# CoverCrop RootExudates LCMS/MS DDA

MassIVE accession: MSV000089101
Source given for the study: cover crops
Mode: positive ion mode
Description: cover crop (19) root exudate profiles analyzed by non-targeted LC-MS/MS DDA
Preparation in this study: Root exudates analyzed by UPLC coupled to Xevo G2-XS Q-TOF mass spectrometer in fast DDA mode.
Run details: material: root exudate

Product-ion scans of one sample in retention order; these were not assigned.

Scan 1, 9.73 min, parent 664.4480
MINOR (below 15%): 353.218	233.191	175.097	503.787	303.240	321.242	265.163	363.213
MAJOR (above 15% of base peak): 277.217	647.445	664.457	133.087	177.107	209.125	177.120	165.092	89.059	277.233	133.094	536.316	648.438	559.388

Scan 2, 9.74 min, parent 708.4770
MINOR (below 15%): 259.221	647.450	259.207	353.222	266.240	278.227	309.188	255.150	315.197	385.234	221.137	265.163	321.258
MAJOR (above 15% of base peak): 708.467	691.468	277.214	133.085	177.114	133.096	221.150	692.480	131.074

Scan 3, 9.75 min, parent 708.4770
MINOR (below 15%): 175.100	299.193	309.203	383.197	278.210	343.207	579.331	255.160	219.122
MAJOR (above 15% of base peak): 691.467	277.218	692.465	133.090	177.110	321.246	177.120	133.083	89.068	89.060	221.138	165.091	131.069

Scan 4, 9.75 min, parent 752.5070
MINOR (below 15%): 133.097	277.211	479.920	277.223	221.140	322.239	219.121	87.048	473.297	175.109	623.395	624.388	131.065	89.059	300.194
MAJOR (above 15% of base peak): 752.518	133.086	735.477	736.491	177.112	321.243	735.500

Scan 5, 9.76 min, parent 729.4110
MAJOR (above 15% of base peak): 59.051	117.088	175.130	117.094	483.232	269.248	121.100	367.189	295.238	395.110	435.188	99.084	115.072	340.260	371.164	648.982	335.212	684.417	722.142	415.152	624.546	685.173

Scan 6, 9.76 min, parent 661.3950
MINOR (below 15%): 541.247	620.209	471.812	561.427	643.251	383.222	385.208	531.320
MAJOR (above 15% of base peak): 383.204	384.205	445.229	476.365	377.160	643.397	621.315	217.082	628.272	309.216	447.913	188.104	638.873	444.266

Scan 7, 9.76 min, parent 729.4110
MINOR (below 15%): 284.061	444.765	487.292	117.097	147.099	494.136	412.815	688.978	428.965	411.121	433.264	467.127	491.774	688.285	235.135	657.676	159.103	373.114	552.242
MAJOR (above 15% of base peak): 729.411	115.079	629.541

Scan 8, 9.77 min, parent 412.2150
MAJOR (above 15% of base peak): 252.186	231.076	371.174	394.305	330.223	372.160	331.169	192.113	197.131	252.178	372.171	395.222	122.097	185.127	203.114	371.163	224.151	269.182	312.291	373.184	198.011	193.159

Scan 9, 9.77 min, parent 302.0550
MAJOR (above 15% of base peak): 203.184	285.243	242.091	151.150	211.130	208.125	217.175	285.216	143.092	262.186	221.160	147.121	244.059	149.119	162.128	241.093	243.124	285.233	185.140	228.170	244.109	176.104

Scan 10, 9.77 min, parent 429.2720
MINOR (below 15%): 145.100	372.170	147.087	374.174	173.133	411.274	273.157	370.674	183.113	237.098	409.008	249.164	210.094	162.097	320.237	131.076
MAJOR (above 15% of base peak): 269.196	429.266	389.213	353.251	97.072	388.287

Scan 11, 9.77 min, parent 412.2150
MINOR (below 15%): 250.180	197.156	353.159	93.069	245.163	255.155	270.198	91.055	330.142	404.244
MAJOR (above 15% of base peak): 371.160	371.206	252.179	324.180	241.153	371.266	372.220	251.182	135.085	239.164	297.182	372.185

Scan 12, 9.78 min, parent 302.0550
MAJOR (above 15% of base peak): 165.009	176.094	167.093	245.186	159.107	135.100	216.181	242.111	275.150	286.186	119.086	147.123	262.178	161.100	171.119	190.031	158.100	118.047	220.141	242.081	261.190	172.123
